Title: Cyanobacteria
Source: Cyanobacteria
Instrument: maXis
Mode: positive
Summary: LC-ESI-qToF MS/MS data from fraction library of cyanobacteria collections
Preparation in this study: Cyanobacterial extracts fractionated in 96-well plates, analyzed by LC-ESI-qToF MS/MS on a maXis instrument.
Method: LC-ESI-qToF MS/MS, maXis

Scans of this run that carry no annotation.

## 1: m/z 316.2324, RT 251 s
105.0371 21.3% | 121.0656 17.9% | 122.0634 17.1% | 143.0866 17.5% | 146.1078 12.8% | 197.0547 11.9% | 217.9311 10.0% | 224.1987 14.9% | 233.1486 13.4% | 241.1239 10.2% | 252.2314 100.0% | 253.2335 24.1% | 283.2097 13.2% | 316.2292 72.1%

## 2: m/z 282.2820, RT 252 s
154.1028 72.1% | 156.1404 80.4% | 164.9663 72.1% | 167.1052 88.5% | 170.1490 73.8% | 195.1037 73.8% | 207.0960 67.2% | 209.1968 72.1% | 226.2165 75.4% | 231.0991 75.4% | 263.1611 100.0% | 265.1712 67.2% | 267.2530 83.6% | 280.1844 88.5%

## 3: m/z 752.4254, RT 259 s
108.9004 11.8% | 197.0992 11.4% | 338.2097 100.0% | 339.2133 17.5% | 379.2363 19.9% | 433.2637 11.8% | 433.9904 10.7% | 434.2838 14.4% | 436.2885 13.8% | 437.1908 71.2% | 437.7259 10.9% | 438.1931 18.6% | 489.5616 10.9% | 495.2280 11.8%

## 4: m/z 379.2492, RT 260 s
121.0633 3.8% | 142.0797 4.1% | 145.0607 4.0% | 149.0599 3.6% | 171.0807 4.0% | 204.9951 3.5% | 234.1469 3.3% | 301.2156 5.8% | 304.2569 6.1% | 309.1638 3.7% | 315.2054 4.1% | 351.2631 3.6% | 377.2307 18.8% | 379.2441 100.0%

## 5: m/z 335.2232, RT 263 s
117.0674 43.9% | 129.0709 44.6% | 138.0658 36.7% | 159.1190 38.8% | 163.1094 38.1% | 167.1052 35.3% | 197.1356 56.8% | 201.1237 56.8% | 269.1367 50.4% | 279.1511 37.4% | 289.2148 38.1% | 299.1943 45.3% | 333.2059 100.0% | 333.2643 44.6%

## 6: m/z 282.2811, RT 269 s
100.0768 6.8% | 107.0877 6.2% | 111.0838 6.3% | 146.1006 6.5% | 153.0866 6.3% | 157.0970 6.2% | 170.1109 7.1% | 206.0852 6.8% | 207.1581 6.5% | 249.9432 5.7% | 257.1913 7.7% | 259.9597 5.9% | 265.1844 7.1% | 282.2782 100.0%

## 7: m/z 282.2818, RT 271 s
110.9750 7.6% | 111.1155 6.3% | 113.9298 8.4% | 137.0600 6.3% | 142.0752 6.3% | 155.0905 6.9% | 170.1601 6.6% | 175.0001 7.5% | 177.1685 7.2% | 179.1450 6.3% | 226.2240 7.6% | 254.1588 7.0% | 280.2623 17.5% | 282.2786 100.0%

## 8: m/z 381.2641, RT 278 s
136.0784 5.5% | 138.0914 11.3% | 197.0576 5.2% | 205.0828 6.6% | 211.1477 10.3% | 229.1602 10.4% | 304.2563 11.9% | 305.1668 5.7% | 316.1976 5.2% | 318.2374 5.2% | 343.1350 6.2% | 379.1891 8.9% | 379.2444 100.0% | 381.2603 49.5%

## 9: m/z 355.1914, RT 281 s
122.0574 12.1% | 132.0890 8.4% | 133.1009 10.8% | 174.8524 9.4% | 200.1005 8.6% | 255.1652 8.4% | 291.1947 12.5% | 295.1673 15.7% | 309.1290 8.4% | 322.2466 9.1% | 336.2525 9.8% | 353.2264 13.0% | 353.2675 15.9% | 355.1862 100.0%

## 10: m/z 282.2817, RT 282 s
111.1184 3.2% | 121.0610 4.3% | 123.1173 2.7% | 125.0950 3.2% | 125.9982 3.0% | 133.0995 2.8% | 211.1319 2.8% | 239.0080 3.6% | 240.2095 3.0% | 249.1831 3.4% | 256.1291 3.1% | 280.2259 13.3% | 280.2727 4.3% | 282.2778 100.0%

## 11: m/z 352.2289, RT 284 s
97.1007 43.2% | 151.0739 38.1% | 240.1966 41.1% | 254.2112 29.2% | 282.2380 29.2% | 294.2394 29.2% | 297.1912 27.5% | 304.2622 33.9% | 306.2802 28.8% | 316.2620 35.6% | 318.2713 29.2% | 322.2318 28.0% | 322.2715 40.2% | 334.2749 100.0%

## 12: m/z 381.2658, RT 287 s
165.0455 2.9% | 201.1292 2.1% | 229.1625 1.5% | 262.1341 1.9% | 281.1401 1.8% | 282.1284 1.5% | 282.2813 1.5% | 304.2618 1.6% | 343.1306 3.0% | 364.2841 2.4% | 379.1968 1.9% | 379.2430 20.7% | 379.3495 1.4% | 381.2602 100.0%

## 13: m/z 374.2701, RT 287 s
164.1058 6.8% | 184.1309 8.7% | 197.1215 6.4% | 213.1496 6.3% | 224.0940 6.7% | 248.1964 6.2% | 253.0171 6.2% | 305.2704 7.0% | 338.2990 7.4% | 342.2790 6.2% | 357.1598 6.1% | 357.2202 7.8% | 371.7640 8.6% | 374.2667 100.0%

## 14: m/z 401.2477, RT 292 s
132.1510 3.4% | 161.0726 5.5% | 162.0519 4.4% | 175.1187 3.4% | 190.0525 3.5% | 207.0747 22.0% | 209.0850 4.0% | 217.0919 3.6% | 218.1607 3.4% | 231.1118 3.6% | 304.2621 3.5% | 343.1326 3.6% | 399.2107 7.8% | 401.2424 100.0%

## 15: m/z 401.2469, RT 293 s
121.0642 4.8% | 121.0984 6.9% | 146.8786 5.0% | 161.0681 10.1% | 190.0523 8.1% | 207.0745 20.2% | 211.1143 6.1% | 255.2955 4.8% | 304.2596 6.4% | 339.1968 5.7% | 368.2530 5.4% | 382.2465 5.0% | 399.2100 5.7% | 401.2443 100.0%

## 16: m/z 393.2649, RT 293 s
105.0633 7.5% | 121.0612 10.1% | 147.1151 8.0% | 152.1129 8.6% | 153.1235 7.8% | 196.0947 9.9% | 202.0846 8.0% | 210.1941 9.7% | 215.0873 10.3% | 232.9242 9.3% | 271.1585 8.0% | 377.1912 7.6% | 391.3179 10.4% | 393.2612 100.0%

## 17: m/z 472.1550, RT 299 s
110.0647 5.2% | 215.0641 5.1% | 234.9325 7.2% | 260.1953 14.4% | 309.1724 100.0% | 310.1778 17.5% | 311.1736 11.7% | 352.9215 5.3% | 355.1101 5.3% | 403.2473 6.1% | 434.2438 6.1% | 449.1120 5.5% | 470.2946 5.3% | 472.1486 77.6%

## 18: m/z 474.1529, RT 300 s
236.9380 3.6% | 247.1911 4.3% | 260.1979 7.3% | 279.1875 3.2% | 309.1714 100.0% | 310.1766 15.3% | 311.1690 8.4% | 335.2602 3.2% | 361.2895 3.1% | 386.1924 3.3% | 436.2765 3.7% | 437.1305 3.7% | 456.2949 3.2% | 472.1473 51.0%

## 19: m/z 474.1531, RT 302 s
184.0905 7.4% | 218.0602 7.7% | 219.1608 8.1% | 308.1638 10.4% | 309.1743 77.1% | 310.1807 28.3% | 339.0538 8.6% | 380.6858 8.4% | 432.1785 9.7% | 456.2441 7.7% | 471.2993 11.9% | 472.1470 100.0% | 472.2362 8.4% | 474.1482 89.3%

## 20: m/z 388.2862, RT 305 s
93.0660 4.1% | 121.0640 9.7% | 134.0727 4.2% | 138.0919 4.7% | 139.0921 4.1% | 144.0914 4.8% | 154.0493 4.6% | 163.1207 4.1% | 213.1659 4.9% | 249.1930 4.9% | 335.2239 4.9% | 386.2688 18.7% | 386.3178 4.2% | 388.2807 100.0%

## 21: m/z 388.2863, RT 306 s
106.0654 4.5% | 121.0640 16.5% | 138.0909 7.2% | 146.0620 7.4% | 197.0900 6.6% | 205.2003 5.4% | 231.1773 6.3% | 241.0774 6.1% | 290.1751 5.6% | 290.2040 6.1% | 368.2498 4.4% | 370.2309 4.8% | 386.2677 13.6% | 388.2815 100.0%

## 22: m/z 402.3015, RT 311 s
118.0427 10.8% | 122.1006 16.4% | 147.1222 11.5% | 215.1748 11.2% | 235.7301 10.8% | 242.1803 17.8% | 304.2620 14.2% | 326.2157 10.6% | 343.1449 10.6% | 368.3156 13.6% | 370.2404 46.1% | 370.2702 10.8% | 400.2808 11.9% | 402.2958 100.0%

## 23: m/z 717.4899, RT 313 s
175.0786 4.8% | 201.0445 4.7% | 209.1333 4.8% | 227.1102 4.7% | 267.1614 4.7% | 348.2496 6.7% | 369.2634 15.1% | 370.2350 100.0% | 371.2359 30.0% | 372.2379 5.2% | 388.2923 6.3% | 406.2611 5.3% | 662.3907 5.2% | 714.3768 5.1%

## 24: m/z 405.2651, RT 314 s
106.0714 23.8% | 107.0885 17.1% | 123.0841 17.5% | 172.0893 20.0% | 174.0504 18.7% | 201.1671 19.6% | 287.1416 16.7% | 326.2005 30.8% | 330.2742 18.7% | 344.1336 19.6% | 347.1641 17.1% | 371.2437 17.5% | 402.2935 20.0% | 403.2422 100.0%

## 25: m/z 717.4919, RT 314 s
191.0712 4.3% | 195.1786 4.2% | 199.1091 4.1% | 267.1566 9.9% | 317.2048 4.9% | 343.1254 5.9% | 353.2314 4.4% | 369.2617 17.5% | 370.2335 100.0% | 371.2340 23.7% | 372.2416 8.0% | 394.2997 4.1% | 619.3576 4.5% | 715.4202 4.6%

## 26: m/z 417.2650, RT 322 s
105.0711 9.2% | 138.0917 9.2% | 143.0882 9.4% | 145.1016 9.6% | 207.1318 9.2% | 244.1640 9.8% | 276.2195 9.0% | 319.2220 9.4% | 338.2008 9.4% | 344.2988 15.5% | 355.1312 10.1% | 396.2854 11.2% | 414.3047 9.8% | 417.2604 100.0%

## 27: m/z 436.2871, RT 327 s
130.0627 1.6% | 138.0889 1.9% | 229.1367 1.8% | 316.3053 2.2% | 342.8650 1.6% | 361.1385 1.7% | 368.2537 1.8% | 393.1232 2.1% | 402.2953 2.6% | 403.2976 1.8% | 432.2178 1.9% | 434.2641 4.4% | 434.3232 3.7% | 436.2815 100.0%

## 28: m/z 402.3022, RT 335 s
105.0715 1.5% | 111.1153 1.5% | 203.1781 2.1% | 220.1696 1.4% | 248.1326 1.5% | 257.0974 2.0% | 290.2478 2.3% | 330.2761 1.8% | 352.8763 1.7% | 370.2338 1.9% | 386.3029 3.8% | 400.1707 1.4% | 400.2790 6.0% | 402.2974 100.0%

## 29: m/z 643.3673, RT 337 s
263.1335 5.2% | 309.2078 7.9% | 313.1208 5.2% | 320.2612 7.6% | 335.1610 6.8% | 357.1464 100.0% | 358.1488 12.7% | 359.1432 13.8% | 375.1552 9.9% | 398.1767 6.5% | 402.3002 10.0% | 487.9870 5.5% | 610.4404 6.2% | 641.3965 8.7%

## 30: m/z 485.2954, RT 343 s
177.1138 14.6% | 202.0904 10.1% | 221.1492 9.6% | 235.1379 9.4% | 239.1452 10.1% | 243.1555 10.7% | 265.1876 11.7% | 326.1684 10.1% | 335.1877 12.1% | 377.2454 10.1% | 468.3488 12.5% | 483.2279 9.7% | 483.2973 12.1% | 485.2896 100.0%

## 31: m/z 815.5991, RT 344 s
402.2969 49.7% | 403.2994 10.7% | 404.3041 4.2% | 436.2804 100.0% | 437.2834 27.9% | 438.2896 7.1%

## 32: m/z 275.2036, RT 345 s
105.0692 21.4% | 107.0854 30.1% | 119.0863 18.8% | 121.0966 19.5% | 135.1137 19.2% | 147.1180 15.7% | 149.1293 33.5% | 159.1174 14.0% | 161.1439 16.6% | 185.1316 19.5% | 213.1661 20.0% | 235.1664 13.8% | 257.1868 22.3% | 275.2003 100.0%

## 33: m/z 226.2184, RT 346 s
91.0589 48.7% | 114.0891 36.9% | 125.1018 41.4% | 128.1042 64.9% | 132.0911 55.0% | 132.9916 46.9% | 142.1251 38.7% | 143.1420 44.1% | 165.0608 49.5% | 166.0724 39.6% | 170.1537 100.0% | 177.1637 71.1% | 199.0656 40.5% | 219.9216 42.3%

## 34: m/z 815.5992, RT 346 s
390.2965 4.4% | 402.2974 29.3% | 403.3013 9.3% | 436.2812 100.0% | 437.2840 22.5% | 438.2865 6.4%

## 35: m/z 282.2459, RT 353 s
75.9807 37.0% | 95.0861 39.4% | 103.0592 47.3% | 121.0982 48.8% | 137.1015 38.6% | 149.1299 74.0% | 156.1352 100.0% | 170.1562 53.6% | 184.1655 54.3% | 238.1348 38.6% | 265.2032 46.5% | 266.2471 50.4% | 280.2400 92.2% | 280.2658 59.1%

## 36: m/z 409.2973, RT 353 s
109.0686 17.7% | 121.0630 39.7% | 131.0887 13.2% | 133.0994 12.2% | 138.0891 17.9% | 154.0612 22.7% | 167.0680 18.8% | 266.1791 15.4% | 273.1083 12.9% | 316.2269 17.7% | 330.1990 17.7% | 391.2676 16.1% | 393.8568 16.1% | 407.2744 100.0%

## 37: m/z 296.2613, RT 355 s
93.0679 50.0% | 102.0516 45.7% | 102.0937 48.9% | 111.1141 47.8% | 155.1397 51.1% | 167.0845 47.8% | 167.1051 52.2% | 169.1014 54.4% | 170.1159 100.0% | 220.1400 53.3% | 243.1770 50.0% | 277.2042 48.9% | 278.2521 77.2% | 279.2260 100.0%

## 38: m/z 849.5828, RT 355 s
317.1871 7.7% | 383.2607 7.1% | 402.2952 31.9% | 403.2945 13.1% | 434.2694 9.8% | 436.2816 100.0% | 437.2823 55.7% | 438.2878 16.0% | 449.1829 6.9% | 464.3657 6.6% | 465.1294 6.9% | 467.3126 7.5% | 468.2357 6.6% | 631.2276 7.1%

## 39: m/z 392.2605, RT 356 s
121.0656 42.9% | 129.0642 42.9% | 133.0676 49.5% | 149.1038 55.2% | 159.0789 49.5% | 181.0732 43.8% | 212.0016 51.4% | 246.1566 47.6% | 307.1862 100.0% | 327.6657 43.8% | 349.0511 80.0% | 355.1310 45.7% | 378.2852 45.7% | 390.2997 93.3%

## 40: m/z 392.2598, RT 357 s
131.0846 4.3% | 136.0760 4.2% | 138.0889 6.7% | 211.0942 5.4% | 247.1484 6.1% | 293.1584 4.2% | 307.1841 6.7% | 318.2369 5.2% | 377.2661 5.6% | 388.2849 7.0% | 389.2851 6.5% | 390.2530 7.6% | 390.2963 10.2% | 392.2559 100.0%

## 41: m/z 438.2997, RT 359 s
121.0665 7.4% | 236.2044 5.6% | 259.1999 5.6% | 340.2304 6.2% | 359.2162 6.3% | 385.2874 6.0% | 402.2968 28.8% | 403.2979 10.5% | 419.2713 6.2% | 420.2855 8.4% | 435.3072 8.9% | 436.2786 61.8% | 436.4159 6.2% | 438.2961 100.0%

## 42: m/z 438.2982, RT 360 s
103.0556 4.9% | 107.0826 4.4% | 165.1405 5.5% | 206.1129 5.0% | 221.1281 4.4% | 290.2083 7.9% | 304.2151 5.2% | 341.2092 4.9% | 358.1611 4.6% | 371.1673 5.1% | 402.2979 15.8% | 403.3033 11.4% | 436.2819 21.2% | 438.2957 100.0%

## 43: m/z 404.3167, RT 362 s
121.1029 9.7% | 129.0711 8.6% | 133.0591 14.5% | 134.0561 11.2% | 138.0918 8.4% | 145.0945 8.2% | 152.0689 9.2% | 161.0962 9.4% | 199.0295 8.4% | 254.2102 16.0% | 340.2428 10.7% | 402.2473 8.4% | 402.2993 100.0% | 404.3148 60.2%

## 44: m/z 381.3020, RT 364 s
175.1107 37.7% | 271.1634 40.6% | 282.2370 87.0% | 283.2469 52.9% | 297.8232 39.1% | 305.1794 51.4% | 312.1462 38.4% | 317.2106 71.0% | 318.2812 100.0% | 335.1845 45.7% | 344.2923 41.3% | 361.1649 55.8% | 362.3011 71.7% | 363.3000 46.4%

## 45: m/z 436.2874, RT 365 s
177.1314 41.1% | 222.1503 37.9% | 227.0763 46.8% | 253.2015 46.8% | 276.1641 37.9% | 281.1906 45.1% | 300.1995 42.7% | 304.2255 39.5% | 306.1901 38.7% | 314.1733 48.4% | 314.2245 37.1% | 334.2816 45.1% | 402.2977 86.3% | 434.2588 100.0%

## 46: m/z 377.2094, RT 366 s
122.0979 4.5% | 175.1521 5.5% | 257.1879 10.4% | 268.2268 3.8% | 275.1932 3.9% | 277.1158 5.4% | 279.1898 4.2% | 282.2411 12.1% | 335.1610 6.3% | 344.2916 8.9% | 361.1714 6.8% | 362.3012 12.6% | 375.2094 6.8% | 377.2063 100.0%

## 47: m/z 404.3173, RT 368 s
121.0639 6.5% | 132.0418 7.6% | 133.0505 13.7% | 147.0585 4.6% | 174.0781 4.5% | 212.2023 5.0% | 254.2100 29.1% | 255.2159 9.1% | 304.2532 5.0% | 372.2862 22.5% | 373.2965 6.9% | 401.2847 4.7% | 402.2965 67.7% | 404.3121 100.0%

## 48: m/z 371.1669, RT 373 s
121.0641 49.7% | 122.0642 52.1% | 133.0998 35.2% | 147.0839 35.8% | 147.1177 38.2% | 174.1467 47.9% | 199.1615 34.6% | 220.1375 37.0% | 289.2134 33.9% | 322.9240 35.2% | 327.2036 57.0% | 356.2974 100.0% | 368.2502 43.0% | 369.2633 70.3%

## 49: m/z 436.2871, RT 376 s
122.0955 9.2% | 169.1003 10.2% | 183.1174 5.2% | 239.1749 7.1% | 339.2483 5.1% | 340.2246 15.3% | 341.2444 5.3% | 350.2450 9.9% | 359.1826 5.8% | 371.1570 6.2% | 420.2881 6.0% | 434.2598 5.3% | 434.2667 16.7% | 436.2815 100.0%

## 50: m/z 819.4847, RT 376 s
321.1432 12.6% | 421.2324 100.0% | 422.2358 22.1% | 423.2385 7.0% | 426.2975 5.0%

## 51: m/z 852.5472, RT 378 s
120.0888 4.3% | 321.1407 7.4% | 367.2086 3.9% | 392.2535 4.2% | 421.2296 100.0% | 422.2356 16.2% | 423.2326 10.0% | 426.3027 4.6% | 436.2760 5.4% | 438.2937 7.8% | 439.2967 4.9% | 454.2926 21.3% | 455.2920 5.9% | 460.2736 5.9%

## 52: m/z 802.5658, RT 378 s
221.0580 3.5% | 290.2058 4.9% | 321.1428 12.1% | 371.1654 3.1% | 400.2538 3.4% | 402.2943 15.9% | 404.3127 100.0% | 405.2564 4.0% | 405.3146 36.5% | 406.3158 10.8% | 421.2316 50.9% | 422.2366 16.5% | 436.2915 3.2%

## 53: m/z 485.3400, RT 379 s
239.1655 14.1% | 290.2094 12.1% | 311.9316 10.9% | 365.1461 16.6% | 367.2160 12.3% | 371.1573 19.1% | 372.2510 48.1% | 401.1629 13.7% | 404.2989 16.4% | 419.1761 13.2% | 421.2304 33.9% | 442.1925 12.8% | 483.2047 33.9% | 485.3342 100.0%

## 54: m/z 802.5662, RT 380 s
146.9796 3.0% | 304.2275 3.6% | 321.1412 9.5% | 402.2995 7.2% | 403.3008 3.2% | 404.3131 100.0% | 405.2579 3.4% | 405.3156 27.2% | 405.3650 3.0% | 406.3166 6.9% | 421.2311 49.4% | 422.2343 9.2%

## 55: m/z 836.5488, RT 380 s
321.1451 4.2% | 421.2324 35.1% | 422.2343 13.0% | 436.2810 20.5% | 437.2021 5.8% | 437.2848 9.5% | 438.2970 100.0% | 439.2985 36.3% | 440.3039 8.2%

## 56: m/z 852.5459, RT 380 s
201.0725 10.5% | 315.1674 6.0% | 321.1427 16.0% | 326.1720 11.2% | 327.1716 5.6% | 421.2321 100.0% | 422.2338 25.1% | 423.2377 9.2% | 438.2907 14.5% | 454.2928 35.2% | 455.2950 8.9% | 456.2023 8.1% | 460.2768 7.7% | 849.4661 6.1%

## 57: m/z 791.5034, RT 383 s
146.9833 3.8% | 321.1414 8.8% | 322.1488 3.5% | 379.2856 3.6% | 393.2503 31.6% | 394.2558 12.0% | 397.2889 4.6% | 404.3055 6.8% | 405.3167 6.3% | 420.2831 5.4% | 421.2317 100.0% | 421.2827 8.2% | 422.2329 17.5% | 460.2877 3.2%

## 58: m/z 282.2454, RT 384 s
75.0537 89.8% | 107.0886 62.3% | 109.0999 66.7% | 114.0889 72.5% | 119.0917 63.8% | 124.1220 71.0% | 152.1129 76.8% | 155.1132 85.5% | 166.0956 59.4% | 207.1723 100.0% | 263.2359 88.4% | 264.2331 65.2% | 279.7234 65.2% | 280.2362 85.5%

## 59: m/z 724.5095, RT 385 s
295.1854 12.4% | 354.2386 4.2% | 392.2533 3.1% | 393.2507 100.0% | 394.2531 31.5% | 395.2558 4.9% | 397.2908 29.6% | 398.2926 3.3%

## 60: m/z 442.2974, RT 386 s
95.0910 35.2% | 100.0747 30.2% | 119.0938 31.4% | 131.0934 30.8% | 186.0100 30.2% | 207.1434 30.8% | 290.2069 36.5% | 374.1856 30.2% | 396.2474 74.2% | 404.3049 87.4% | 439.2665 39.6% | 439.3013 39.6% | 440.2532 40.9% | 440.2879 100.0%

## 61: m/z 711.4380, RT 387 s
274.1380 5.5% | 332.2559 7.1% | 333.2624 5.9% | 339.1879 5.1% | 376.2226 14.3% | 379.2788 16.6% | 380.2786 5.4% | 381.1970 5.2% | 397.2896 6.0% | 421.2303 10.4% | 501.2881 6.9% | 598.3411 51.1% | 599.3442 18.4% | 711.4283 100.0%

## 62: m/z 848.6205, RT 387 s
332.2544 31.3% | 351.2317 100.0% | 351.7308 31.9% | 352.2289 10.0% | 370.2027 6.2% | 371.2084 4.6% | 516.8533 19.7% | 517.3579 9.7% | 517.8629 9.0% | 682.4804 35.2% | 682.9811 46.3% | 683.4874 16.1% | 684.4812 6.9% | 701.4537 8.8%

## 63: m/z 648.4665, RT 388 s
317.2091 100.0% | 318.2111 27.4% | 320.2574 3.7% | 332.2574 11.5% | 354.2398 53.0% | 355.2427 14.3%

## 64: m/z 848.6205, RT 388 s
332.2563 25.0% | 351.2307 100.0% | 351.7328 61.6% | 352.2337 9.4% | 370.2104 7.9% | 516.8575 27.5% | 517.3555 22.6% | 517.8552 8.7% | 682.4839 50.2% | 682.9797 45.8% | 683.4846 26.0% | 683.9944 10.2% | 701.4589 8.4% | 703.4595 7.9%

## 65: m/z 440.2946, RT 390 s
121.0658 17.2% | 138.0861 8.6% | 290.2096 16.9% | 320.2224 6.6% | 342.2443 6.6% | 361.2288 7.9% | 371.1614 7.6% | 395.2690 9.1% | 397.2865 7.3% | 404.3127 43.8% | 405.3214 9.4% | 437.2825 11.1% | 438.2982 64.0% | 440.2890 100.0%

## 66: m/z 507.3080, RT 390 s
155.0905 5.2% | 171.0809 5.3% | 259.1521 5.3% | 262.1727 5.5% | 275.2119 6.7% | 290.0503 5.4% | 372.6983 5.2% | 397.1714 5.9% | 432.1751 6.0% | 439.2525 5.3% | 440.2940 5.4% | 504.3597 7.5% | 505.3035 5.9% | 507.3020 100.0%

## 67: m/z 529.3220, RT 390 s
109.1127 4.8% | 193.1629 4.6% | 199.1195 4.7% | 201.2287 5.2% | 304.2047 4.7% | 320.1726 5.4% | 332.2534 8.8% | 367.1934 8.2% | 371.1783 5.5% | 372.1682 5.1% | 392.2209 4.7% | 455.7589 7.0% | 526.8197 7.6% | 529.3163 100.0%

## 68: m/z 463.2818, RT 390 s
163.1135 5.3% | 164.1369 5.6% | 177.0070 5.4% | 215.1783 5.1% | 354.2412 28.1% | 364.8326 5.4% | 389.2107 5.2% | 416.1993 8.0% | 417.3330 5.1% | 427.3005 6.5% | 458.1752 5.6% | 460.2783 6.4% | 461.2968 11.3% | 463.2782 100.0%

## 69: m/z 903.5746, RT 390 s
167.0747 6.5% | 243.9480 6.9% | 332.2495 8.1% | 371.1624 7.3% | 381.0907 7.1% | 421.2343 6.9% | 489.2371 8.1% | 501.3471 9.2% | 536.3275 7.1% | 567.3320 7.4% | 567.8773 6.6% | 681.4039 12.1% | 706.2582 7.8% | 903.5687 100.0%

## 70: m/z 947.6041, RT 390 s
158.1167 6.8% | 163.1109 5.7% | 290.2538 5.7% | 353.2363 6.8% | 363.1884 5.8% | 397.2032 6.0% | 421.2332 5.7% | 553.3021 6.6% | 568.3280 5.5% | 570.1848 6.5% | 573.0208 5.7% | 875.3239 6.1% | 944.0092 5.7% | 947.5902 100.0%

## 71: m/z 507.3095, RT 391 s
127.1472 1.3% | 177.1096 1.7% | 199.1252 2.4% | 221.1348 2.2% | 243.1493 1.3% | 254.1427 1.2% | 354.2428 1.5% | 433.2349 1.8% | 433.7420 1.2% | 496.3152 1.9% | 496.8174 2.9% | 504.8249 2.5% | 505.3228 3.7% | 507.3037 100.0%

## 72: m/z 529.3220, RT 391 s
201.0534 3.3% | 252.1192 3.4% | 261.0971 3.9% | 275.1191 3.1% | 282.1690 3.7% | 363.1727 3.1% | 455.2545 3.2% | 459.3107 3.5% | 466.2303 3.1% | 475.2867 3.6% | 486.2519 5.1% | 526.8355 3.7% | 527.3367 5.8% | 529.3160 100.0%

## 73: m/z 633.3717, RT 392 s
197.1358 9.7% | 304.1176 13.5% | 339.1875 11.4% | 341.2110 9.0% | 354.2409 27.4% | 355.2402 10.3% | 402.2443 9.2% | 435.1611 10.8% | 455.1187 9.0% | 463.2820 9.9% | 506.2605 17.9% | 544.3254 9.4% | 576.2405 9.2% | 633.3644 100.0%

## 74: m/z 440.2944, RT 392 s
105.0674 32.9% | 105.0879 31.5% | 123.1241 32.9% | 151.1146 32.9% | 215.0904 55.0% | 228.1317 30.9% | 230.0567 40.9% | 298.0971 43.6% | 359.2010 35.6% | 367.2654 41.6% | 371.1643 37.6% | 373.2321 51.0% | 404.3124 56.4% | 438.2931 100.0%

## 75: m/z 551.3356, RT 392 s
122.1059 8.4% | 183.0714 8.4% | 291.2308 11.0% | 303.1534 10.8% | 354.2575 10.5% | 355.2473 9.2% | 427.2136 8.6% | 485.7964 8.6% | 494.8124 10.5% | 507.2801 8.6% | 515.3335 9.6% | 540.3427 11.3% | 548.8455 13.4% | 551.3275 100.0%

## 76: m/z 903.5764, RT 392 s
135.0772 3.4% | 175.9491 3.3% | 182.1247 4.1% | 289.1050 3.3% | 299.0884 3.5% | 332.2572 3.6% | 339.1898 3.6% | 358.2097 3.3% | 454.1851 3.5% | 463.1877 3.5% | 508.2374 3.6% | 542.2012 3.5% | 574.1641 3.6% | 903.5645 100.0%

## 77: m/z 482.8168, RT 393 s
122.0620 42.2% | 155.0994 54.2% | 166.0908 52.1% | 177.1134 52.1% | 188.1011 46.4% | 221.1407 58.4% | 271.1212 48.6% | 291.2305 76.0% | 298.1118 39.4% | 314.6797 40.8% | 411.2343 100.0% | 474.2990 55.6% | 474.7979 93.6% | 481.2701 47.9%

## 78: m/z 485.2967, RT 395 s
121.0656 0.6% | 133.0849 0.8% | 177.1133 0.5% | 221.1375 0.9% | 265.1629 0.5% | 411.2249 2.0% | 411.7332 0.9% | 474.2966 1.5% | 474.7976 0.6% | 475.3010 0.5% | 482.2761 0.6% | 482.8057 0.9% | 483.3099 1.1% | 485.2903 100.0%

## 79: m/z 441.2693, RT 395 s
105.0696 10.0% | 209.1252 8.0% | 283.2120 7.0% | 323.1958 5.1% | 331.1048 5.4% | 341.2041 9.1% | 354.2315 6.3% | 362.3065 5.4% | 400.1913 6.0% | 438.2531 9.2% | 438.2977 10.7% | 438.7530 7.0% | 439.3000 14.4% | 441.2630 100.0%

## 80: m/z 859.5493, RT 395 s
161.1038 4.2% | 186.0892 4.1% | 203.1444 3.6% | 275.1159 3.3% | 287.1726 3.2% | 306.1341 3.4% | 421.2341 4.6% | 460.2868 3.4% | 462.2958 16.6% | 472.2918 3.4% | 486.2389 3.4% | 523.3073 3.3% | 857.3767 7.4% | 859.5374 100.0%

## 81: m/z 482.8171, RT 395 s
121.0667 35.3% | 133.0890 39.7% | 244.1561 28.4% | 291.2334 53.4% | 367.7081 44.1% | 371.1577 34.8% | 377.7500 29.9% | 411.2276 94.1% | 411.7279 39.7% | 428.9598 28.4% | 439.2021 30.4% | 474.3000 100.0% | 474.7956 43.6% | 481.2542 32.9%

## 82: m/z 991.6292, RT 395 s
126.0991 6.8% | 273.1519 6.8% | 280.9034 6.7% | 297.1338 8.5% | 332.2502 7.0% | 334.2922 8.0% | 349.0811 7.8% | 361.2259 8.5% | 367.2198 7.3% | 371.1650 7.7% | 551.3557 7.3% | 571.1637 7.2% | 691.4099 6.8% | 991.6158 100.0%

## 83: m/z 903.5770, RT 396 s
133.0859 74.6% | 155.0704 79.1% | 171.0728 79.1% | 273.1812 74.6% | 288.1175 76.1% | 292.2148 77.6% | 333.2083 82.1% | 362.2060 77.6% | 413.1791 77.6% | 428.3083 100.0% | 558.1479 95.5% | 899.6130 79.1% | 900.5768 82.1% | 900.6318 85.1%

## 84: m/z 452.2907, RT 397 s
127.1471 31.6% | 166.0906 35.1% | 177.1103 55.0% | 188.1008 35.9% | 210.1110 36.8% | 221.1399 68.4% | 232.1285 61.5% | 247.2070 30.7% | 291.2324 47.6% | 311.1979 29.9% | 354.2369 100.0% | 389.2201 58.9% | 389.7193 64.5% | 449.2766 31.6%

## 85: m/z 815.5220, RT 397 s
309.1850 5.3% | 358.2735 4.7% | 375.2263 5.3% | 397.2818 7.9% | 404.3126 6.8% | 420.2847 11.5% | 421.2337 16.7% | 421.2949 12.0% | 422.2263 10.5% | 482.3210 4.6% | 485.3304 10.6% | 728.7866 7.4% | 813.3696 5.4% | 815.5114 100.0%

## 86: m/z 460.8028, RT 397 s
133.0859 58.6% | 177.1146 53.1% | 188.1008 63.4% | 199.1172 48.3% | 221.1389 84.8% | 315.1879 41.4% | 346.3102 78.6% | 389.2154 99.3% | 389.7141 83.5% | 390.2242 45.5% | 400.2413 46.9% | 452.7820 100.0% | 453.2776 52.4% | 458.2510 47.6%

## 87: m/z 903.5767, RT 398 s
155.0740 1.3% | 241.1057 1.2% | 274.2223 1.3% | 339.1609 1.3% | 339.1939 1.8% | 396.3151 1.4% | 421.2332 1.8% | 477.2274 2.3% | 499.2192 1.4% | 534.2415 1.2% | 828.3740 1.5% | 899.6027 3.1% | 900.5975 1.4% | 903.5652 100.0%

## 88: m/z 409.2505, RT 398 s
103.0584 45.7% | 138.0940 39.9% | 139.1018 34.8% | 146.0864 34.8% | 193.0191 40.6% | 198.0484 97.8% | 199.0606 36.2% | 230.1536 35.5% | 310.2712 39.1% | 332.2571 100.0% | 347.3062 42.0% | 371.1559 36.9% | 376.2950 38.4% | 391.3399 36.9%

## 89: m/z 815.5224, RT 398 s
291.2040 3.1% | 322.1415 3.2% | 358.2622 2.9% | 386.2914 3.3% | 404.3135 4.6% | 420.2834 7.6% | 421.2316 11.4% | 421.2861 2.9% | 462.3071 5.5% | 484.2372 4.5% | 485.3181 3.1% | 486.2369 4.0% | 811.7881 3.9% | 815.5131 100.0%

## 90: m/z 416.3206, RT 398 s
121.0646 65.3% | 122.0669 23.3% | 138.0885 30.0% | 139.0941 23.3% | 147.1130 17.0% | 165.0945 17.7% | 302.2045 24.0% | 303.2115 17.3% | 316.2278 22.7% | 318.2014 24.3% | 346.3133 19.2% | 414.2460 18.0% | 414.2950 23.0% | 416.3159 100.0%

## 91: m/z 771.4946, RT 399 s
94.9807 4.9% | 198.0529 7.6% | 386.3017 10.8% | 387.2684 5.7% | 392.2591 7.6% | 396.2864 10.3% | 397.2848 6.6% | 402.2979 5.7% | 409.2478 12.6% | 410.2463 7.1% | 421.2945 5.2% | 437.2878 6.6% | 442.2906 12.4% | 771.4860 100.0%
